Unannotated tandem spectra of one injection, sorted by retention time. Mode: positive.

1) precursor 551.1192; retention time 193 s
MODERATE [5-20%] at m/z 164.042 / 361.040 / 374.074 / 411.067 / 527.989 / 448.087 / 294.361 / 433.482 / 147.989 / 195.074 / 295.055 / 376.072.
INTENSE [above 20% of base peak] at m/z 163.037 / 429.071.

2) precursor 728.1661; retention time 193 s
FAINT [below 5%] at m/z 379.083 / 371.160 / 355.097 / 185.023 / 359.073 / 585.110 / 542.837 / 312.720.
MODERATE [5-20%] at m/z 163.040 / 378.086 / 374.074 / 215.050 / 164.044.
INTENSE [above 20% of base peak] at m/z 377.083.

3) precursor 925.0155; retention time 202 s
FAINT [below 5%] at m/z 564.950 / 448.419 / 321.926 / 543.961.
MODERATE [5-20%] at m/z 789.979 / 433.943 / 565.970 / 677.971 / 790.986 / 678.974 / 453.948 / 566.947.
INTENSE [above 20% of base peak] at m/z 922.013 / 923.009.

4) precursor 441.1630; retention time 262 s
INTENSE [above 20% of base peak] at m/z 331.107 / 363.133 / 165.055 / 289.099 / 409.140 / 289.059 / 233.108 / 180.071 / 303.113 / 349.117 / 181.076 / 247.123 / 226.068 / 275.118.

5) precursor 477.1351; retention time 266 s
MODERATE [5-20%] at m/z 163.038 / 349.063 / 167.029 / 153.051 / 348.078 / 382.041 / 269.043 / 275.031 / 386.151 / 451.979 / 154.057 / 295.886.
INTENSE [above 20% of base peak] at m/z 477.135 / 347.072.

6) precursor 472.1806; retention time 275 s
MODERATE [5-20%] at m/z 381.044 / 219.001 / 108.843 / 313.197 / 323.048 / 133.032 / 181.056 / 307.132 / 326.094 / 434.991 / 146.032 / 162.147.
INTENSE [above 20% of base peak] at m/z 163.038 / 145.029.

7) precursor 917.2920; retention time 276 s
INTENSE [above 20% of base peak] at m/z 789.987 / 677.972 / 565.959 / 419.152 / 463.150 / 453.937 / 518.152 / 263.122 / 478.145 / 464.146 / 288.825 / 857.220 / 513.970 / 479.866.

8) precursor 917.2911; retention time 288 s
INTENSE [above 20% of base peak] at m/z 789.988 / 263.116 / 677.981 / 464.143 / 463.147 / 657.968 / 419.155 / 477.138 / 286.096 / 453.950 / 301.092 / 420.145 / 565.971 / 278.116.

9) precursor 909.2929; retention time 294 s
MODERATE [5-20%] at m/z 477.144 / 164.039 / 722.675 / 307.081 / 151.092 / 145.028 / 765.088 / 453.109 / 620.013 / 368.049 / 135.048 / 239.009.
INTENSE [above 20% of base peak] at m/z 163.039 / 325.088.

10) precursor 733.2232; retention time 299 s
MODERATE [5-20%] at m/z 363.134 / 165.053 / 364.140 / 209.073 / 321.089.
INTENSE [above 20% of base peak] at m/z 409.138 / 391.125 / 163.039 / 377.114 / 410.141 / 392.128 / 359.103 / 289.064 / 378.117.

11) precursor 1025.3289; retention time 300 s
MODERATE [5-20%] at m/z 359.101 / 477.135 / 360.098 / 573.180 / 378.117 / 307.058 / 308.067 / 339.098.
INTENSE [above 20% of base peak] at m/z 571.187 / 391.129 / 409.139 / 377.113 / 572.186 / 410.145.

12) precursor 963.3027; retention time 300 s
FAINT [below 5%] at m/z 329.130 / 347.070 / 479.140 / 511.161 / 512.169 / 442.391 / 509.311 / 655.617 / 660.907 / 272.160.
MODERATE [5-20%] at m/z 477.134 / 478.141.
INTENSE [above 20% of base peak] at m/z 509.162 / 510.166.

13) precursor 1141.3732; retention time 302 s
MODERATE [5-20%] at m/z 359.100 / 340.098 / 339.100 / 307.071 / 363.135 / 573.180.
INTENSE [above 20% of base peak] at m/z 571.188 / 409.139 / 391.127 / 377.113 / 572.199 / 593.176 / 392.131 / 378.114.

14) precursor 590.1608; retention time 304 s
INTENSE [above 20% of base peak] at m/z 361.077 / 399.096 / 409.134 / 447.088 / 395.053 / 391.126 / 571.179 / 299.085 / 329.053 / 377.110 / 173.018 / 431.117 / 377.041 / 448.090.

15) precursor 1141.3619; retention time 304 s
MODERATE [5-20%] at m/z 593.176 / 378.115 / 594.172 / 339.098 / 411.146 / 392.132 / 539.154.
INTENSE [above 20% of base peak] at m/z 409.139 / 571.191 / 391.126 / 377.111 / 572.193 / 359.102 / 410.141.

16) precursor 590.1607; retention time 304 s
MODERATE [5-20%] at m/z 399.095 / 378.120 / 299.082.
INTENSE [above 20% of base peak] at m/z 361.081 / 409.139 / 431.122 / 329.052 / 173.022 / 395.052 / 351.070 / 391.133 / 410.134 / 359.112 / 377.105.

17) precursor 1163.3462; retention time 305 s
MODERATE [5-20%] at m/z 431.120 / 572.189 / 400.093 / 173.020 / 447.086 / 377.111 / 595.182.
INTENSE [above 20% of base peak] at m/z 593.173 / 594.178 / 361.080 / 571.184 / 409.139 / 399.093 / 391.128.

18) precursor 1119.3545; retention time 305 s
MODERATE [5-20%] at m/z 359.101 / 392.130 / 393.142 / 378.119 / 573.193 / 339.098 / 363.130 / 379.117.
INTENSE [above 20% of base peak] at m/z 571.191 / 409.138 / 391.129 / 377.112 / 572.196 / 410.143.

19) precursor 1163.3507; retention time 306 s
MODERATE [5-20%] at m/z 431.119 / 391.129 / 399.095 / 409.141 / 572.199 / 595.177 / 362.082 / 378.114 / 410.149 / 609.144.
INTENSE [above 20% of base peak] at m/z 593.173 / 361.080 / 571.196 / 594.178.

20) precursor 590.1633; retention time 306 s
INTENSE [above 20% of base peak] at m/z 361.078 / 571.183 / 409.144 / 399.093 / 431.120 / 447.092 / 359.106 / 377.118 / 396.069 / 392.133 / 333.055 / 299.069 / 391.127 / 345.059.

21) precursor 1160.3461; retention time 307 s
MODERATE [5-20%] at m/z 409.139 / 431.122 / 595.185 / 377.114 / 572.196 / 571.293 / 410.140 / 411.076 / 609.154 / 575.592.
INTENSE [above 20% of base peak] at m/z 593.175 / 571.191 / 594.173 / 361.075.

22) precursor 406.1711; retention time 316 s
MODERATE [5-20%] at m/z 377.114 / 245.113 / 226.071 / 289.061 / 313.097 / 275.121 / 345.126 / 182.084.
INTENSE [above 20% of base peak] at m/z 391.127 / 289.096 / 381.146 / 363.133 / 359.104 / 261.101.

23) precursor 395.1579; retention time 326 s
MODERATE [5-20%] at m/z 275.120 / 276.126 / 249.132 / 219.091 / 246.111 / 221.103 / 220.098 / 367.126 / 232.100.
INTENSE [above 20% of base peak] at m/z 335.139 / 248.131 / 247.123 / 307.143 / 336.141.

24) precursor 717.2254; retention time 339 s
MODERATE [5-20%] at m/z 717.227 / 331.104 / 289.060 / 307.069 / 148.044.
INTENSE [above 20% of base peak] at m/z 391.129 / 409.140 / 147.044 / 359.103 / 377.113 / 392.129 / 165.058 / 410.141 / 363.132.

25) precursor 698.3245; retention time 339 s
MODERATE [5-20%] at m/z 240.081 / 208.091 / 525.172 / 476.819 / 254.100 / 378.113 / 135.053 / 253.076 / 358.053 / 294.188 / 340.141 / 351.164.
INTENSE [above 20% of base peak] at m/z 270.098 / 271.101.

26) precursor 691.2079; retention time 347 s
MODERATE [5-20%] at m/z 165.054 / 181.074.
INTENSE [above 20% of base peak] at m/z 391.127 / 409.137 / 359.105 / 235.105 / 410.144 / 227.080 / 279.095 / 289.062 / 341.089 / 377.110 / 378.112 / 307.072.

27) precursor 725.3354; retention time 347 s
FAINT [below 5%] at m/z 131.072.
MODERATE [5-20%] at m/z 280.081 / 299.101 / 249.136 / 312.107 / 251.102 / 725.331 / 279.096 / 254.122 / 281.086.
INTENSE [above 20% of base peak] at m/z 297.108 / 182.081 / 253.117 / 298.097.

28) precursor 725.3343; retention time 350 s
MODERATE [5-20%] at m/z 252.081 / 254.116 / 281.106 / 208.103 / 725.337 / 248.124 / 326.143.
INTENSE [above 20% of base peak] at m/z 298.092 / 297.107 / 182.080 / 253.118 / 280.084 / 279.099 / 299.099.

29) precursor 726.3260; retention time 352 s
MODERATE [5-20%] at m/z 280.081 / 299.097 / 279.097 / 254.113 / 208.095 / 312.106 / 183.080 / 251.102 / 235.109 / 246.829.
INTENSE [above 20% of base peak] at m/z 298.092 / 297.107 / 182.079 / 253.120.

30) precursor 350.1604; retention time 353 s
MODERATE [5-20%] at m/z 247.122 / 273.141 / 299.153 / 277.137 / 158.097 / 319.142 / 145.077 / 341.654 / 235.109 / 234.110 / 305.133.
INTENSE [above 20% of base peak] at m/z 350.161 / 144.081 / 341.155.

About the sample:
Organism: Psychotria acuminata
Mass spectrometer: impact
Preparation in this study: Plant extracts analysed at 10x, 20x or 100x dilution by LC-MS/MS on a Bruker impact QTOF.
Dose: 100x dilution
Material: plant extract
Title: Psychotria Plant Extracts
MassIVE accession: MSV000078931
